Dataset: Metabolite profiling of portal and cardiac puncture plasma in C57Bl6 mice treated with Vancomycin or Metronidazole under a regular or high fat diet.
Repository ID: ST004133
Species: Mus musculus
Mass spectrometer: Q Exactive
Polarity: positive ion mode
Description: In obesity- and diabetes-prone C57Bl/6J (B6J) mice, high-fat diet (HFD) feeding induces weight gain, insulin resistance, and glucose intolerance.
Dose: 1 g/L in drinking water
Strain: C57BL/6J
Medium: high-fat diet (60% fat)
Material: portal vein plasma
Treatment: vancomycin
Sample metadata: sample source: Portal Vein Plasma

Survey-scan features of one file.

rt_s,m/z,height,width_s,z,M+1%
97,723.422,4.6e5,3,1,41
97,437.284,3.7e5,3,1,25
97,429.320,3.7e5,5,-,-
97,172.114,1.1e6,5,1,10
97,556.271,7.9e5,3,1,29
97,413.287,7.4e5,4,1,25
97,532.381,6.7e5,4,1,33
97,397.292,6.6e5,4,1,28
97,204.085,6.0e5,6,-,-
97,401.287,5.2e5,4,-,-
97,337.141,4.6e5,3,1,17
97,458.344,2.2e5,3,1,31
97,222.096,2.0e5,6,-,-
97,345.254,1.9e5,3,-,-
97,534.266,1.8e5,2,-,-
98,704.451,1.5e6,3,-,-
98,430.313,1.2e6,4,1,29
98,418.313,8.3e5,3,-,-
98,512.282,4.5e5,2,1,27
98,150.054,4.2e5,3,-,-
98,251.045,3.4e5,3,-,-
98,467.224,2.2e5,3,-,-
98,395.276,2.0e5,4,-,-
98,506.235,1.5e6,3,1,30
98,182.080,1.0e6,3,1,9
98,149.022,7.3e5,6,1,10
98,489.208,2.4e5,3,1,34
98,681.375,2.4e5,4,-,-
98,395.204,2.1e5,3,-,-
98,163.074,1.7e6,2,1,10
98,279.157,9.6e5,3,-,-
98,343.151,8.0e5,3,1,22
98,414.225,4.5e5,3,1,32
98,116.052,4.2e5,3,-,-
98,695.391,4.0e5,3,1,40
98,360.178,3.6e5,2,1,19
98,668.249,3.6e5,3,1,37
98,461.361,3.2e5,6,-,-
98,269.097,3.1e5,3,-,-
98,205.085,2.9e5,3,-,-
98,385.328,2.8e5,3,-,-
98,294.204,2.7e5,2,-,-
98,313.141,2.6e5,3,-,-
98,171.137,2.5e5,5,-,-
98,353.136,1.9e5,2,-,-
98,369.261,1.9e5,3,-,-
98,404.298,1.7e6,3,1,28
98,227.199,1.1e6,4,1,14
98,445.364,1.1e6,6,1,26
98,199.168,8.4e5,4,1,12
98,387.271,8.0e5,3,1,16
98,321.164,6.3e5,2,1,16
98,402.281,6.2e5,3,1,23
98,705.455,6.0e5,3,1,28
98,299.256,5.8e5,4,1,20
98,164.033,5.1e5,2,-,-
98,776.508,4.5e5,3,1,42
98,330.261,3.7e5,3,-,-
98,618.416,3.6e5,3,1,39
98,474.338,2.8e5,5,1,32
98,504.277,2.6e5,2,-,-
98,544.381,2.0e5,6,-,-
98,185.153,1.9e5,4,-,-
99,531.405,2.8e6,3,1,31
99,390.282,9.5e5,3,-,-
99,518.366,8.8e5,5,1,30
99,373.256,8.7e5,3,1,19
99,442.168,4.6e5,3,-,-
99,319.224,4.4e5,3,1,22
99,429.282,3.6e5,3,-,-
99,297.240,3.2e5,4,-,-
99,416.296,3.0e5,2,-,-
99,459.380,2.6e5,3,1,35
99,263.126,2.6e5,6,-,-
99,399.271,2.5e5,3,-,-
99,460.323,2.4e5,8,1,49
99,355.245,2.1e5,2,-,-
99,676.420,2.4e6,3,1,37
99,446.308,1.8e6,5,1,25
99,359.240,8.0e5,2,1,20
99,376.266,7.2e5,3,1,22
99,604.401,6.3e5,3,1,29
99,184.096,5.6e5,3,-,-
99,590.386,5.1e5,3,1,30
99,443.309,5.1e5,3,1,26
99,576.371,4.6e5,5,1,34
99,501.339,3.2e5,3,-,-
99,225.183,3.1e5,4,-,-
99,269.245,2.4e5,3,-,-
99,385.255,2.3e5,3,-,-
99,341.229,2.1e5,2,-,-
99,662.406,2.7e6,3,1,35
99,504.350,1.3e6,4,1,27
99,487.323,6.3e5,3,-,-
99,223.168,5.0e5,5,1,20
99,303.229,3.9e5,3,1,31
99,279.230,3.6e5,8,-,-
99,495.290,3.4e5,3,1,32
99,281.245,3.1e5,6,-,-
99,667.361,3.0e5,4,1,30
99,734.270,2.3e5,2,-,-
99,436.339,1.9e5,2,-,-
99,197.152,1.9e5,3,-,-
99,249.110,1.8e5,3,-,-
100,264.052,5.6e5,3,-,-
100,221.152,4.6e5,4,-,-
100,463.375,3.0e5,4,-,-
100,195.137,2.4e5,4,-,-
100,456.301,2.2e5,3,-,-
100,648.390,1.5e6,4,1,32
100,460.296,6.3e5,2,-,-
100,481.274,4.1e5,2,-,-
100,578.255,3.5e5,4,1,38
100,250.036,3.3e5,2,-,-
100,604.437,2.4e5,3,-,-
100,251.199,2.1e5,5,-,-
100,653.345,2.0e5,3,-,-
100,385.343,4.5e5,3,-,-
100,165.090,3.8e5,3,-,-
100,340.213,2.5e5,2,-,-
100,441.281,8.2e5,3,1,26
100,666.613,7.7e5,4,-,-
100,460.267,2.9e5,2,-,-
101,634.374,1.2e6,4,1,34
101,455.297,8.0e5,4,-,-
101,223.987,7.5e5,6,-,-
101,502.334,7.4e5,5,1,30
101,135.116,5.2e5,3,-,-
101,516.350,4.6e5,5,-,-
101,559.380,4.5e5,4,-,-
101,545.365,4.3e5,3,-,-
101,562.355,3.8e5,4,1,38
101,147.116,3.3e5,3,-,-
101,590.421,3.3e5,4,-,-
101,121.100,3.2e5,3,-,-
101,285.092,3.1e5,3,-,-
101,149.132,2.7e5,3,-,-
101,527.354,2.5e5,4,-,-
101,614.239,2.5e5,3,1,43
101,257.224,2.1e5,2,-,-
101,567.346,2.1e5,2,-,-
101,189.163,2.0e5,2,-,-
101,444.292,1.8e5,5,-,-
101,562.390,1.7e6,4,1,37
101,620.359,7.9e5,3,-,-
101,502.240,7.1e5,5,1,38
101,161.131,6.1e5,2,-,-
101,243.209,4.5e5,3,-,-
101,175.147,4.4e5,3,-,-
101,383.328,3.1e5,4,1,26
101,219.209,2.5e5,3,-,-
101,383.364,2.1e5,2,-,-
101,92.335,2.0e5,2,-,-
101,81.069,1.8e5,3,-,-
101,123.116,1.8e5,2,-,-
101,418.276,6.0e5,5,-,-
101,667.616,4.4e5,4,-,-
101,432.292,4.3e5,4,1,27
101,354.260,3.3e5,2,-,-
101,391.282,1.1e6,2,1,34
101,373.271,5.6e5,3,1,31
101,453.164,3.6e5,1,-,-
101,437.190,3.3e5,4,-,-
101,203.178,2.5e5,2,-,-
101,483.232,2.5e5,2,-,-
102,606.344,5.2e5,4,1,33
102,621.362,2.5e5,3,-,-
102,111.317,1.8e5,2,-,-
102,413.250,2.9e6,3,1,23
102,353.245,1.6e6,3,1,25
102,334.220,1.5e6,5,1,22
102,320.204,6.0e5,6,-,-
102,453.243,5.7e5,4,1,26
102,546.360,3.6e5,4,1,38
102,592.328,3.4e5,3,-,-
102,394.223,2.8e5,4,-,-
102,541.274,2.3e5,2,-,-
102,396.239,2.2e5,2,-,-
102,317.193,1.5e6,5,1,23
102,475.306,6.8e5,4,-,-
102,539.316,6.4e5,4,1,30
102,479.258,2.5e5,2,-,-
102,502.261,2.2e5,6,-,-
102,419.280,1.9e5,4,-,-
102,478.202,1.9e5,3,-,-
102,611.497,1.9e5,1,-,-
102,453.280,1.8e5,3,-,-
103,488.318,2.8e6,5,1,29
103,517.334,1.9e6,4,-,-
103,499.323,1.3e6,4,1,26
103,439.227,1.1e6,4,-,-
103,345.224,6.1e5,7,1,27
103,678.399,2.7e5,3,-,-
103,409.328,2.0e5,2,-,-
103,362.251,8.1e5,6,-,-
103,449.145,1.9e5,3,-,-
103,431.297,1.5e6,5,-,-
103,462.199,8.1e5,3,1,29
103,646.535,5.1e5,3,1,58
103,203.090,4.4e5,5,-,-
103,294.152,3.9e5,4,-,-
103,578.313,2.0e5,2,-,-
103,180.101,2.0e5,5,-,-
103,474.303,2.4e6,5,-,-
103,458.271,2.0e6,3,1,24
103,277.126,1.5e6,5,1,18
103,448.323,1.3e6,3,1,28
103,436.278,1.2e6,3,1,13
103,306.189,9.1e5,5,-,-
103,331.209,8.2e5,5,-,-
103,315.131,4.2e5,5,-,-
103,390.245,3.9e5,5,-,-
103,483.292,2.9e5,2,-,-
103,345.261,2.9e5,4,-,-
103,440.231,2.8e5,3,-,-
103,522.235,2.4e5,2,-,-
104,385.219,2.4e6,3,1,27
104,331.245,8.3e5,3,-,-
104,399.271,6.9e5,5,1,25
104,418.173,6.8e5,5,-,-
104,518.332,6.6e5,4,1,27
104,413.214,4.0e5,8,-,-
104,655.271,3.3e5,5,1,61
104,476.215,2.0e5,2,-,-
104,402.246,2.0e5,2,-,-
104,650.369,1.8e5,3,-,-
104,119.085,2.6e6,7,-,-
104,511.285,1.6e6,3,1,31
104,425.212,9.8e5,3,1,19
104,313.235,7.5e5,4,1,18
104,397.219,6.0e5,5,-,-
104,129.090,5.3e5,6,-,-
104,650.639,5.2e5,4,1,44
104,630.613,4.8e5,3,1,51
104,388.157,4.1e5,3,-,-
104,157.049,3.4e5,5,-,-
104,671.266,3.0e5,3,-,-
104,647.153,2.6e5,3,-,-
104,487.287,2.5e5,3,-,-
104,343.126,2.5e5,3,-,-
104,560.228,2.3e5,3,-,-
104,439.264,2.2e5,2,-,-
104,302.230,2.2e5,8,-,-
104,130.084,1.8e5,2,-,-
104,416.261,1.8e5,4,-,-
104,648.623,1.6e6,3,1,47
104,299.219,1.5e6,4,1,20
104,451.227,8.4e5,3,1,27
104,348.235,6.2e5,6,-,-
104,388.266,5.3e5,4,-,-
104,404.260,4.0e5,6,-,-
104,441.245,3.4e5,5,-,-
104,327.250,2.3e5,4,-,-
104,497.269,2.4e6,3,1,29
104,317.230,2.1e6,3,1,21
104,420.292,1.8e6,3,-,-
104,465.243,1.6e6,5,1,26
104,371.204,1.3e6,3,1,24
104,430.240,1.0e6,2,1,20
104,274.199,7.0e5,9,-,-
104,295.115,4.0e5,5,-,-
104,597.266,3.9e5,2,-,-
104,636.623,3.1e5,3,-,-
104,646.607,3.0e5,3,-,-
104,288.215,2.2e5,3,-,-
104,734.461,2.1e5,2,-,-
105,256.189,1.9e6,3,-,-
105,267.170,1.8e6,3,1,14
105,437.211,1.1e6,5,1,26
105,385.255,1.1e6,3,-,-
105,462.275,7.3e5,3,-,-
105,411.234,6.5e5,4,-,-
105,411.196,6.3e5,2,-,-
105,86.096,3.7e5,2,-,-
105,383.203,3.4e5,5,-,-
105,604.598,2.4e5,1,-,-
105,269.209,2.3e5,2,-,-
105,401.338,2.2e5,2,-,-
105,491.306,2.0e5,3,-,-
105,292.173,2.0e5,3,-,-
105,622.608,7.0e5,3,1,49
105,144.981,5.1e5,2,-,-
105,620.592,3.2e5,3,-,-
105,211.108,2.6e5,2,-,-
105,230.173,2.4e5,4,-,-
105,330.150,2.2e5,4,-,-
105,346.220,2.3e6,5,1,24
105,375.198,2.3e6,3,1,16
105,406.277,1.9e6,3,1,21
105,371.240,1.8e6,3,1,18
105,371.276,8.5e5,3,1,22
105,425.249,6.5e5,4,-,-
105,156.137,6.0e5,3,-,-
105,217.142,6.0e5,3,-,-
105,260.184,5.3e5,4,-,-
105,374.251,4.9e5,4,-,-
105,421.296,4.7e5,3,-,-
105,357.188,4.1e5,4,-,-
105,174.148,3.2e5,2,-,-
105,102.091,3.1e5,3,-,-
105,243.194,3.1e5,4,-,-
105,373.219,3.0e5,6,-,-
105,265.102,2.9e5,3,-,-
105,205.142,2.8e5,2,-,-
105,455.261,2.8e5,3,-,-
105,287.219,2.2e5,2,-,-
105,376.229,2.0e5,6,-,-
105,483.253,1.7e6,3,-,-
105,389.250,1.3e6,3,1,21
105,139.111,6.0e5,4,-,-
105,279.111,4.8e5,3,-,-
105,242.173,4.8e5,2,-,-
105,238.179,3.5e5,4,-,-
105,387.235,2.4e5,4,-,-
105,393.264,2.2e5,2,-,-
105,296.183,2.2e5,2,-,-
106,241.178,2.8e6,5,1,18
106,447.256,2.8e6,3,1,21
106,432.189,2.5e6,3,1,31
106,361.183,1.7e6,3,1,15
106,246.168,1.2e6,5,-,-
106,357.224,1.1e6,3,-,-
106,375.235,8.7e5,6,1,23
106,203.127,6.5e5,3,-,-
106,297.203,6.0e5,3,-,-
106,253.178,4.4e5,4,-,-
106,249.147,4.2e5,5,-,-
106,416.224,4.1e5,3,-,-
106,341.229,4.0e5,6,-,-
106,195.137,3.6e5,2,-,-
106,265.178,2.7e5,3,-,-
106,277.218,2.5e5,3,-,-
106,348.162,2.4e5,3,-,-
106,365.233,2.3e5,3,-,-
106,147.116,2.1e5,1,-,-
106,378.209,2.6e6,3,1,23
106,417.281,2.2e6,6,1,18
106,332.204,2.1e6,3,1,16
106,358.219,1.2e6,5,1,26
106,329.147,9.3e5,6,-,-
106,273.204,8.0e5,3,1,15
106,327.214,6.4e5,5,-,-
106,347.167,6.0e5,3,-,-
106,157.121,6.0e5,3,-,-
106,306.225,5.8e5,2,-,-
106,216.158,5.0e5,3,-,-
106,642.258,4.6e5,5,-,-
106,267.193,3.1e5,4,-,-
106,402.208,2.9e5,2,-,-
106,255.194,2.8e5,4,-,-
106,666.633,2.7e5,2,-,-
106,152.106,2.6e5,2,-,-
106,330.224,2.6e5,2,-,-
106,101.059,2.4e5,4,-,-
106,263.162,1.9e5,3,-,-
106,165.126,1.9e5,3,-,-
106,334.256,1.9e5,3,-,-
106,315.178,1.4e6,6,1,17
106,392.261,1.1e6,3,-,-
106,301.162,8.0e5,5,-,-
106,375.271,7.3e5,2,-,-
106,333.188,4.0e5,4,-,-
106,284.183,3.4e5,5,-,-
106,309.203,2.7e5,4,-,-
106,115.075,2.5e5,4,-,-
107,218.137,2.5e6,6,1,12
107,390.208,2.5e6,3,1,26
107,276.215,1.5e6,4,-,-
107,304.173,1.1e6,4,-,-
107,350.214,1.1e6,4,-,-
107,357.261,1.1e6,3,-,-
107,185.116,1.1e6,6,-,-
107,228.158,9.1e5,4,-,-
107,364.230,7.4e5,5,-,-
107,272.184,6.7e5,6,-,-
107,423.211,6.5e5,3,-,-
107,347.204,4.3e5,3,-,-
107,286.199,3.8e5,6,-,-
107,330.197,3.3e5,5,-,-
107,369.187,2.8e5,2,-,-
107,316.209,2.5e5,3,-,-
107,168.101,2.4e5,2,-,-
107,631.234,2.2e5,2,-,-
107,469.238,1.8e6,4,1,24
107,641.255,1.4e6,5,-,-
107,318.188,1.4e6,4,-,-
107,364.194,9.2e5,3,-,-
107,344.204,7.4e5,6,-,-
107,185.127,5.7e5,3,-,-
107,251.126,4.9e5,6,-,-
107,466.288,4.7e5,3,-,-
107,295.188,4.5e5,3,-,-
107,612.247,4.0e5,6,-,-
107,510.220,3.8e5,3,-,-
107,293.172,2.3e5,3,-,-
107,320.240,1.8e6,3,1,21
107,232.153,1.4e6,6,-,-
107,221.152,9.0e5,4,-,-
107,325.197,7.8e5,5,-,-
107,311.182,6.5e5,5,-,-
